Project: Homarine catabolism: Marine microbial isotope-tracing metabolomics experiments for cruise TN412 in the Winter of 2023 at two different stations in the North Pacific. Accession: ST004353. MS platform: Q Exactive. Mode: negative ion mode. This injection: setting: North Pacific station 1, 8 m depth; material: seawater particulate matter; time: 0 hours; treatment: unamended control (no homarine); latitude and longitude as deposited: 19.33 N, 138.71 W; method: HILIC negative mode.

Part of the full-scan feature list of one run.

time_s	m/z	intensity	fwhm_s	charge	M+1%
5	61.987	1.5e7	3	-	-
5	122.035	5.1e6	3	-	-
5	98.024	3.1e6	3	-	-
5	72.992	2.9e6	3	-	-
5	86.024	2.3e6	3	-	-
5	96.008	2.1e6	3	-	-
5	82.029	2.1e6	3	-	-
5	108.020	2.0e6	4	1	5
5	75.008	1.7e6	3	-	-
5	140.046	8.2e5	3	-	-
5	116.927	7.3e5	3	-	-
5	72.008	7.0e5	3	-	-
5	126.030	5.8e5	3	-	-
5	87.008	4.4e5	4	-	-
5	85.999	4.1e5	4	-	-
5	71.013	3.5e5	4	-	-
5	228.070	3.3e5	5	-	-
5	117.019	3.2e5	3	-	-
5	154.061	3.2e5	5	-	-
5	124.015	2.8e5	4	-	-
5	165.041	2.6e5	5	-	-
5	112.998	2.3e5	5	-	-
5	94.992	2.3e7	4	-	-
5	94.980	5.9e6	3	-	-
5	74.024	1.2e6	4	-	-
5	96.959	5.7e5	4	-	-
5	82.953	4.4e5	4	-	-
5	95.979	3.3e5	4	-	-
7	73.016	3.7e6	3	-	-
8	88.039	8.0e6	4	1	3
8	137.940	6.1e5	7	-	-
8	85.028	5.1e5	11	-	-
9	61.000	3.1e5	11	-	-
14	106.040	1.8e6	7	-	-
14	100.984	4.1e5	11	-	-
19	106.040	1.0e6	6	-	-
26	106.040	2.2e6	4	-	-
26	109.040	4.0e5	6	-	-
26	82.040	3.4e5	4	-	-
26	65.013	3.4e5	4	-	-
26	92.024	2.7e5	4	-	-
27	166.957	2.4e5	60	-	-
29	228.932	5.4e5	83	-	-
29	162.959	5.0e5	60	-	-
29	61.002	2.2e5	8	-	-
30	122.967	5.5e5	23	-	-
32	100.985	6.1e5	69	-	-
33	188.939	6.1e5	57	-	-
33	400.868	4.1e5	71	-	-
33	334.897	3.2e5	71	-	-
35	80.964	5.3e5	11	-	-
36	80.011	2.4e5	59	-	-
39	122.967	5.5e5	6	-	-
44	61.987	2.6e6	4	-	-
44	61.001	2.3e5	7	-	-
47	294.904	4.1e5	73	-	-
48	61.987	2.4e6	5	-	-
52	106.040	2.7e6	5	1	5
52	109.040	5.7e5	4	-	-
52	107.035	4.9e5	5	-	-
52	65.013	4.2e5	4	-	-
52	91.029	3.6e5	5	-	-
52	82.040	3.2e5	4	-	-
52	92.024	2.7e5	4	-	-
52	132.056	2.4e5	7	-	-
53	83.024	6.6e5	9	-	-
55	61.987	2.4e6	8	-	-
63	61.987	2.4e6	6	-	-
64	210.059	2.6e5	18	-	-
66	214.081	2.8e5	30	-	-
67	80.964	7.0e5	30	-	-
68	91.029	2.7e5	7	-	-
71	94.979	6.9e5	8	-	-
75	82.040	2.6e5	7	-	-
76	255.233	8.3e5	435	-	-
77	106.040	1.6e6	7	-	-
77	83.024	5.9e5	11	-	-
77	109.040	3.0e5	15	-	-
77	107.035	2.5e5	15	-	-
81	298.943	6.2e5	7	-	-
81	351.045	2.4e5	8	-	-
88	293.176	6.5e5	12	1	19
89	61.001	3.7e5	11	-	-
91	199.170	3.5e5	11	1	16
92	94.979	7.0e5	23	-	-
95	223.020	6.3e5	7	-	-
95	162.982	2.5e5	5	-	-
96	171.138	4.2e5	8	1	12
97	106.040	2.3e6	4	1	5
97	83.024	6.3e5	4	-	-
97	107.035	4.2e5	5	-	-
97	109.040	4.0e5	4	-	-
97	91.029	3.3e5	4	-	-
97	132.056	2.7e5	5	-	-
97	82.040	2.4e5	7	-	-
99	449.203	2.7e5	11	1	27
99	209.095	1.1e6	7	1	10
101	61.987	2.4e6	4	-	-
101	157.123	1.8e6	7	1	9
103	199.043	3.9e5	7	-	-
103	61.001	3.0e5	8	-	-
106	177.091	3.3e5	7	1	19
107	83.024	4.3e5	9	-	-
108	143.107	4.6e5	8	1	10
108	319.140	2.9e5	8	-	-
109	61.987	2.3e6	12	-	-
109	159.084	9.0e5	9	1	8
111	214.969	2.8e5	7	-	-
117	158.911	6.9e5	6	-	-
117	160.911	6.2e5	6	-	-
117	176.843	3.1e5	6	-	-
121	185.027	8.8e5	8	1	9
122	207.012	3.3e6	5	1	11
122	61.987	2.4e6	9	-	-
122	242.176	8.8e5	9	1	14
122	106.040	7.4e5	4	-	-
122	80.964	4.8e5	27	-	-
123	213.964	3.9e5	7	-	-
124	171.102	2.9e5	19	-	-
126	61.987	2.3e6	18	-	-
126	80.964	4.8e5	17	-	-
131	199.007	3.1e5	5	-	-
132	179.038	2.5e5	5	-	-
133	135.944	2.9e5	19	-	-
133	149.060	3.2e5	6	-	-
134	91.021	1.2e6	6	-	-
134	115.075	5.7e5	5	-	-
135	106.040	1.5e6	7	-	-
135	171.011	6.9e5	5	-	-
135	225.161	2.5e5	8	-	-
137	131.070	3.0e5	5	-	-
138	135.044	6.7e5	4	-	-
138	237.124	6.2e5	16	1	14
138	157.086	4.4e5	5	-	-
138	245.103	2.4e5	4	-	-
139	261.135	2.7e5	4	-	-
143	233.103	2.4e5	8	-	-
144	61.987	2.2e6	10	-	-
145	83.024	6.1e5	8	-	-
145	91.029	3.1e5	8	-	-
145	82.040	2.2e5	16	-	-
146	106.040	2.1e6	8	1	5
146	65.013	2.7e5	6	-	-
152	135.944	2.6e5	316	-	-
155	106.040	1.8e6	6	-	-
155	107.035	3.2e5	6	-	-
158	61.987	2.3e6	12	-	-
158	109.040	3.9e5	4	-	-
167	61.987	2.3e6	5	-	-
171	80.964	6.8e5	20	-	-
175	106.040	1.8e6	4	-	-
175	107.035	4.0e5	5	-	-
175	109.040	2.6e5	4	-	-
178	61.001	4.9e5	47	-	-
181	61.987	2.4e6	18	-	-
182	337.906	2.9e5	57	-	-
185	61.001	3.5e5	17	-	-
197	61.987	2.4e6	16	-	-
201	121.028	3.0e5	41	1	13
203	106.040	4.1e5	5	-	-
207	61.987	2.4e6	11	-	-
209	283.265	5.2e5	430	-	-
211	80.964	4.9e5	9	-	-
229	80.964	5.9e5	21	-	-
232	133.991	2.9e5	15	-	-
233	106.040	4.3e5	4	-	-
239	248.973	2.1e7	519	-	-
240	106.040	3.8e5	6	-	-
244	249.977	4.0e5	431	-	-
254	137.035	8.9e5	31	1	9
254	93.045	4.9e5	33	-	-
255	61.987	2.4e6	33	-	-
255	61.001	4.4e5	16	-	-
258	80.964	6.4e5	53	-	-
259	61.987	2.4e6	9	-	-
279	110.975	3.2e5	13	-	-
285	82.953	9.3e5	12	-	-
285	106.040	6.7e5	4	-	-
287	84.950	3.4e5	12	-	-
302	61.002	2.6e5	17	-	-
306	80.964	5.6e5	24	-	-
312	61.987	2.4e6	40	-	-
315	61.001	2.6e5	5	-	-
316	134.046	3.8e5	23	-	-
318	106.040	7.9e5	4	-	-
322	93.000	3.3e5	14	-	-
336	61.987	2.3e6	6	-	-
336	80.964	5.7e5	17	-	-
339	61.001	2.8e5	12	-	-
349	126.904	1.2e6	11	-	-
359	61.001	5.1e5	33	-	-
361	146.965	1.4e6	19	-	-
361	62.984	2.6e5	15	-	-
361	93.033	2.5e5	65	-	-
363	61.987	5.1e7	14	1	0
365	61.001	3.3e5	6	-	-
368	109.040	2.5e5	4	-	-
375	106.040	9.2e5	4	-	-
375	71.013	2.7e5	32	-	-
378	73.028	2.3e5	379	-	-
381	106.040	1.5e6	4	-	-
381	107.035	3.4e5	4	-	-
381	109.040	2.4e5	4	-	-
385	61.001	3.6e5	16	-	-
390	214.080	2.2e5	157	-	-
397	61.987	3.3e6	11	-	-
397	80.964	6.6e5	58	-	-
403	61.987	3.3e6	5	-	-
406	106.040	2.0e6	4	1	5
406	83.024	6.7e5	4	-	-
406	107.035	4.4e5	4	-	-
406	109.040	3.8e5	4	-	-
406	91.029	3.2e5	4	-	-
406	132.056	2.6e5	4	-	-
408	61.987	2.9e6	14	-	-
410	61.001	4.2e5	12	-	-
415	107.035	3.2e5	7	-	-
416	109.040	2.4e5	8	-	-
420	61.987	3.1e6	17	-	-
427	80.964	5.3e5	24	-	-
427	93.033	2.4e5	239	-	-
429	89.023	6.4e6	28	1	3
438	83.024	5.0e5	5	-	-
441	83.024	2.6e5	5	-	-
445	61.987	3.3e6	12	-	-
450	80.964	6.9e5	26	-	-
450	61.001	4.1e5	9	-	-
451	61.987	3.9e6	6	-	-
452	106.040	8.2e5	23	-	-
453	96.959	2.8e5	5	-	-
453	122.967	2.4e5	44	-	-
455	61.987	2.6e6	8	-	-
463	61.001	4.7e5	69	-	-
471	61.987	2.5e6	5	-	-
471	162.959	2.4e5	188	-	-
475	61.987	2.6e6	15	-	-
475	80.964	5.4e5	16	-	-
489	106.040	7.1e5	9	-	-
494	166.054	2.3e6	607	-	-
494	76.969	3.3e5	243	-	-
495	80.964	7.3e5	23	-	-
500	106.040	1.3e6	4	-	-
500	83.024	4.2e5	4	-	-
500	109.040	3.2e5	4	-	-
500	107.035	3.1e5	3	-	-
503	128.034	3.8e6	15	1	6
505	61.987	5.1e6	18	-	-
505	100.985	2.8e5	73	-	-
511	106.040	3.5e5	6	-	-
515	124.990	8.7e5	21	-	-
519	106.040	2.7e5	6	-	-
527	61.002	2.3e5	19	-	-
529	76.969	4.0e5	97	-	-
530	106.040	3.2e5	6	-	-
540	61.987	4.8e6	43	-	-
540	75.008	5.6e5	16	-	-
542	94.979	2.8e6	357	-	-
543	150.041	5.1e5	11	1	6
549	137.035	3.1e5	12	-	-
552	93.045	2.6e5	11	-	-
552	61.002	2.4e5	6	-	-
553	106.040	2.9e5	6	-	-
554	61.987	2.9e6	13	-	-
556	172.957	5.0e5	56	-	-
569	80.964	7.8e5	72	-	-
569	106.040	5.2e5	9	-	-
574	182.824	2.8e6	29	-	-
574	252.884	3.7e5	39	-	-
576	61.001	5.9e5	47	-	-
578	155.001	3.5e5	10	-	-
579	142.916	4.4e6	24	1	2
579	61.115	2.6e5	21	-	-
579	115.075	2.3e5	55	-	-
580	61.995	7.0e6	629	-	-
580	62.996	5.5e6	630	1	2
580	177.869	2.5e5	18	-	-
581	140.918	4.4e6	23	-	-
581	214.080	2.4e5	73	-	-
582	80.916	4.7e7	21	-	-
582	78.918	4.0e7	21	-	-
582	232.985	2.6e5	10	-	-
583	160.842	6.2e5	20	-	-
583	214.080	2.5e5	38	-	-
584	158.844	3.0e5	22	-	-
586	254.882	4.6e5	38	-	-
586	265.922	3.2e5	12	-	-
587	180.826	1.4e6	29	-	-
587	184.822	1.4e6	29	-	-
587	162.840	3.4e5	21	-	-
587	218.896	2.3e5	29	-	-
589	61.001	4.5e5	7	-	-
590	61.987	1.2e6	4	-	-
599	61.987	1.5e6	10	-	-
604	61.987	1.5e6	7	-	-
604	106.040	2.5e5	5	-	-
608	76.969	3.1e5	28	-	-
609	61.987	1.7e6	4	-	-
610	258.983	2.4e5	15	-	-
611	260.981	2.5e5	14	-	-
619	187.097	1.0e6	8	1	10
619	215.033	8.2e5	11	1	7
619	94.924	6.0e5	6	-	-
622	244.083	1.6e6	9	1	9
622	208.934	4.7e5	17	-	-
624	155.001	2.0e6	11	-	-
624	138.874	4.5e5	19	-	-
625	136.877	3.9e5	18	-	-
626	406.903	4.5e5	14	1	21
627	61.987	1.4e6	13	-	-
630	128.891	2.4e5	27	-	-
630	96.921	2.3e5	22	-	-
631	92.927	1.9e6	24	-	-
631	246.057	4.4e5	42	1	11
631	106.040	2.9e5	6	-	-
632	94.924	1.4e6	18	-	-
632	149.045	2.6e5	9	-	-
633	130.888	2.7e5	22	1	16
634	61.987	1.8e6	6	-	-
635	346.891	3.6e5	33	1	19
641	94.924	8.0e5	5	-	-
644	106.040	4.9e5	11	-	-
646	94.924	6.7e5	30	-	-
653	217.048	6.3e5	18	-	-
656	112.985	3.2e5	41	-	-
663	106.040	2.7e5	4	-	-
663	191.056	2.4e5	9	1	7
664	135.029	3.2e5	9	1	5
664	167.020	2.9e5	8	1	6
665	115.003	2.7e5	12	-	-
666	88.003	2.5e5	6	-	-
667	245.043	2.4e5	9	1	8
676	117.018	6.7e5	36	1	5
676	142.972	4.7e5	16	-	-
676	193.979	3.6e5	14	-	-
677	61.987	1.0e7	32	1	0
677	70.945	2.0e6	18	-	-
677	72.942	1.7e6	18	-	-
677	195.976	4.7e5	15	-	-
677	140.975	4.5e5	16	-	-
677	87.971	4.2e5	16	-	-
677	89.969	2.8e5	18	-	-
677	197.973	2.4e5	14	-	-
678	74.939	3.6e5	19	-	-
679	184.007	4.2e5	39	-	-
681	96.969	6.5e6	45	1	1
682	346.891	2.3e5	6	-	-
683	92.927	2.0e6	5	-	-
683	94.924	1.5e6	5	-	-
683	130.888	6.5e5	4	1	11
683	128.891	6.0e5	4	-	-
683	146.866	4.8e5	4	-	-
683	144.869	4.5e5	4	-	-
683	118.050	3.5e5	4	-	-
684	215.033	5.0e5	5	-	-
684	88.003	3.4e5	26	-	-
684	155.910	2.8e5	3	-	-
684	157.908	2.2e5	3	-	-
685	80.916	2.8e5	24	-	-
686	80.964	5.7e5	18	-	-
689	283.265	3.5e5	80	-	-
689	87.044	2.6e5	69	-	-
690	255.233	5.5e5	89	1	17
692	71.013	4.2e5	10	-	-
693	115.003	1.1e6	10	1	5
694	106.040	6.2e5	4	-	-
695	166.054	6.5e5	209	-	-
695	178.036	3.9e5	14	1	9
696	61.987	3.4e6	69	-	-
699	95.975	2.6e5	15	-	-
701	165.040	4.7e5	9	-	-
702	76.969	9.6e5	18	-	-
702	124.006	6.8e5	5	-	-
703	94.979	7.4e6	21	-	-
703	173.957	3.3e5	13	-	-
703	194.939	3.1e5	13	-	-
704	172.957	3.1e6	13	-	-
704	154.947	1.2e6	13	-	-
704	232.925	4.0e5	11	-	-
705	208.934	6.5e5	12	-	-
705	95.979	4.3e5	18	-	-
705	96.976	3.0e5	19	-	-
705	115.075	2.9e5	202	-	-
705	210.931	2.4e5	12	-	-
706	124.006	1.1e6	9	-	-
707	106.040	3.7e5	5	-	-
709	128.032	1.2e6	12	-	-
716	96.969	9.1e5	10	-	-
717	106.040	3.8e5	6	-	-
722	267.072	3.1e6	10	1	10
723	145.061	8.4e5	13	1	7
723	289.054	3.1e5	12	-	-
724	106.040	7.7e5	4	-	-
729	165.019	2.2e6	18	1	8
729	96.969	7.8e5	52	-	-
732	121.028	8.8e5	18	1	8
734	341.109	1.3e6	12	1	16
735	363.091	2.8e5	14	1	14
736	106.040	6.8e5	5	-	-
737	83.024	2.5e5	5	-	-
742	162.959	2.6e5	29	-	-
